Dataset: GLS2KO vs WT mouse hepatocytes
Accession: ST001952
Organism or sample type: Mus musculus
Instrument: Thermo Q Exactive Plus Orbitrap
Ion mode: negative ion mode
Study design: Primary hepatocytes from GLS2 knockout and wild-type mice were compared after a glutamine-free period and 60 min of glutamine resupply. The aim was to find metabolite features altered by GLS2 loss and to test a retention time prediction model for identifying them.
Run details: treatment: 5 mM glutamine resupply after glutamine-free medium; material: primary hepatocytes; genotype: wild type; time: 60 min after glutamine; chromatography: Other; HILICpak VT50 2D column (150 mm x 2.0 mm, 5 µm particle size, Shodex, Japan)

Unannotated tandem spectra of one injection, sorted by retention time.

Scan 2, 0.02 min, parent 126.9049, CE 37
strong, 25-100% | 126.9051

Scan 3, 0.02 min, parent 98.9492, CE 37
weak, 0-25% | 82.9542
strong, 25-100% | 98.9491

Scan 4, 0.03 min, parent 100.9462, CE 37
weak, 0-25% | 84.9512
strong, 25-100% | 100.9462

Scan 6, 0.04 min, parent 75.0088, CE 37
weak, 0-25% | 72.9932
strong, 25-100% | 75.0088

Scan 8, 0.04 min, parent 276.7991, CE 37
strong, 25-100% | 126.9051 / 276.7996

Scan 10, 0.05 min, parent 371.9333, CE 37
strong, 25-100% | 126.9052

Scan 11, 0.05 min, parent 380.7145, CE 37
weak, 0-25% | 380.7150
strong, 25-100% | 126.9052

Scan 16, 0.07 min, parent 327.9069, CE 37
strong, 25-100% | 126.9051

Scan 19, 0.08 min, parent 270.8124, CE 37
weak, 0-25% | 270.8132
strong, 25-100% | 126.9051

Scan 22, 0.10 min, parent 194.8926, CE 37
weak, 0-25% | 194.8925
strong, 25-100% | 126.9050

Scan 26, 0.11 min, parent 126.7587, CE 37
weak, 0-25% | 127.0480
strong, 25-100% | 126.9052

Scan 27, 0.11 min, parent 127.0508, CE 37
weak, 0-25% | 127.0490 / 126.7563
strong, 25-100% | 126.9052

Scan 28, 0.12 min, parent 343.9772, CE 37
weak, 0-25% | 123.2530 / 326.8506 / 69.1050 / 204.3015 / 64.2519 / 114.6185 / 94.0953
strong, 25-100% | 98.9492

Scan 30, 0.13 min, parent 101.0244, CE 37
strong, 25-100% | 84.9512

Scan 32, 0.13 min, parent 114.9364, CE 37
weak, 0-25% | 61.6515 / 62.0857 / 108.7514 / 110.2624 / 94.8521
strong, 25-100% | 114.9364

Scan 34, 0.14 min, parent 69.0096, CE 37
weak, 0-25% | 69.3333
strong, 25-100% | 69.0095

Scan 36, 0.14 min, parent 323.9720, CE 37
weak, 0-25% | 251.9510
strong, 25-100% | 126.9051

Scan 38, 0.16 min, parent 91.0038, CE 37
strong, 25-100% | 68.9630 / 63.5605

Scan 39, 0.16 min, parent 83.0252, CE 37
weak, 0-25% | 71.1352 / 71.1312 / 60.0468 / 63.6111 / 60.7151 / 59.4990
strong, 25-100% | 83.0251

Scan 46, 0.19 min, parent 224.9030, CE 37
weak, 0-25% | 71.9831
strong, 25-100% | 126.9051

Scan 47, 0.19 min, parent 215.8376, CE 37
weak, 0-25% | 71.2513 / 89.0962 / 207.4483 / 66.6264 / 51.8372 / 153.7679 / 103.2724
strong, 25-100% | 215.8378 / 126.9048

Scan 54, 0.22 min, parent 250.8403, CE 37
weak, 0-25% | 126.9053 / 250.8413
strong, 25-100% | 100.9461

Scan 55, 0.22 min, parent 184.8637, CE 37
strong, 25-100% | 126.9050 / 184.8637

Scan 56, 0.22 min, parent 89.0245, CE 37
strong, 25-100% | 89.0245 / 56.4693 / 84.5306

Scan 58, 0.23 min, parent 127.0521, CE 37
strong, 25-100% | 126.9052

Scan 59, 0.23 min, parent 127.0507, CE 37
strong, 25-100% | 126.9052

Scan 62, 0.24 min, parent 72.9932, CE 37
strong, 25-100% | 72.9930 / 54.0426

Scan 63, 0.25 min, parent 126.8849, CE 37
strong, 25-100% | 126.9050

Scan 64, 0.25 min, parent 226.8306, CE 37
weak, 0-25% | 169.4234 / 121.6241 / 72.3191 / 71.2803 / 97.1803 / 52.7123 / 82.5375 / 91.0446
strong, 25-100% | 226.8302 / 99.9258

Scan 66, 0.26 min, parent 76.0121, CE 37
weak, 0-25% | 61.9876 / 59.9425 / 60.2209
strong, 25-100% | 76.0122 / 71.0559 / 71.0597

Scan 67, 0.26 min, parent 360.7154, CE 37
weak, 0-25% | 97.3891 / 50.1450 / 106.2653 / 110.7767 / 66.7997
strong, 25-100% | 360.7146 / 126.9049 / 71.3477

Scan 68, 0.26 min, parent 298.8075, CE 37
strong, 25-100% | 126.9050 / 265.8451 / 287.0175 / 121.0650

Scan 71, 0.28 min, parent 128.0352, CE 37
weak, 0-25% | 88.3341
strong, 25-100% | 128.0357

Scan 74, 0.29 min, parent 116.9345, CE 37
weak, 0-25% | 60.0094
strong, 25-100% | 116.9348 / 73.0295

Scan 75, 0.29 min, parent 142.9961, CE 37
weak, 0-25% | 53.6484 / 121.3864 / 82.5565 / 104.3826 / 73.3900
strong, 25-100% | 70.8367 / 75.0087

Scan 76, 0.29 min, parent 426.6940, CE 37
strong, 25-100% | 276.7994 / 126.9051

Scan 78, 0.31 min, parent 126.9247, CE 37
strong, 25-100% | 126.9052

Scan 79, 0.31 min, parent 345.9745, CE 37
weak, 0-25% | 188.0220 / 104.0753 / 100.8999 / 301.1811 / 149.1908
strong, 25-100% | 100.9461

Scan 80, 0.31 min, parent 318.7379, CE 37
weak, 0-25% | 85.0727 / 220.1583
strong, 25-100% | 318.7386 / 126.9053

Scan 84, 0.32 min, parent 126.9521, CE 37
weak, 0-25% | 127.0492
strong, 25-100% | 126.9051

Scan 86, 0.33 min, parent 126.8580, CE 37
strong, 25-100% | 126.9052

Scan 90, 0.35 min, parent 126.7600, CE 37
strong, 25-100% | 126.9051

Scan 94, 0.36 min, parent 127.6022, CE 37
strong, 25-100% | 72.4176 / 55.4281 / 84.8390 / 77.2376 / 54.9905 / 96.1473

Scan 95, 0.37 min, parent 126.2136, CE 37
strong, 25-100% | 126.2114 / 72.5460 / 86.2078 / 53.7079 / 56.9659

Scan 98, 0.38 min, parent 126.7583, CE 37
strong, 25-100% | 126.9052

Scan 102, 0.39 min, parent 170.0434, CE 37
weak, 0-25% | 72.1488 / 55.4645 / 117.8912 / 62.6368 / 61.8084 / 87.2057 / 96.5505
strong, 25-100% | 102.0560

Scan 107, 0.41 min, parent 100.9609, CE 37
strong, 25-100% | 84.9512

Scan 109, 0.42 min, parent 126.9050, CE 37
strong, 25-100% | 126.9052

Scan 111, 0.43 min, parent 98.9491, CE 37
weak, 0-25% | 82.9542
strong, 25-100% | 98.9491

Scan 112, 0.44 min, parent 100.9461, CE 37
weak, 0-25% | 84.9512
strong, 25-100% | 100.9462

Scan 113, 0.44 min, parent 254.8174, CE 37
weak, 0-25% | 254.8185 / 119.2856 / 100.3244 / 89.6695
strong, 25-100% | 126.9051

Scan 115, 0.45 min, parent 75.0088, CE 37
weak, 0-25% | 72.9931
strong, 25-100% | 75.0088

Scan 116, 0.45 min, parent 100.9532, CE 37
strong, 25-100% | 84.9512

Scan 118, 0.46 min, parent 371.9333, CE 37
strong, 25-100% | 126.9052

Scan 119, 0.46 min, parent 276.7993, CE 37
strong, 25-100% | 126.9050 / 276.7995

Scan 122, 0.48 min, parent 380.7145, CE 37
weak, 0-25% | 380.7151
strong, 25-100% | 126.9052

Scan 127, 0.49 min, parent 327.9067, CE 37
strong, 25-100% | 126.9052

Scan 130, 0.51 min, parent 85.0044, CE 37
weak, 0-25% | 72.2289 / 50.8098 / 63.9028 / 58.5810
strong, 25-100% | 85.0045

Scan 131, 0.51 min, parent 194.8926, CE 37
weak, 0-25% | 194.8929
strong, 25-100% | 126.9051

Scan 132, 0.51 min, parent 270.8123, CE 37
strong, 25-100% | 126.9051
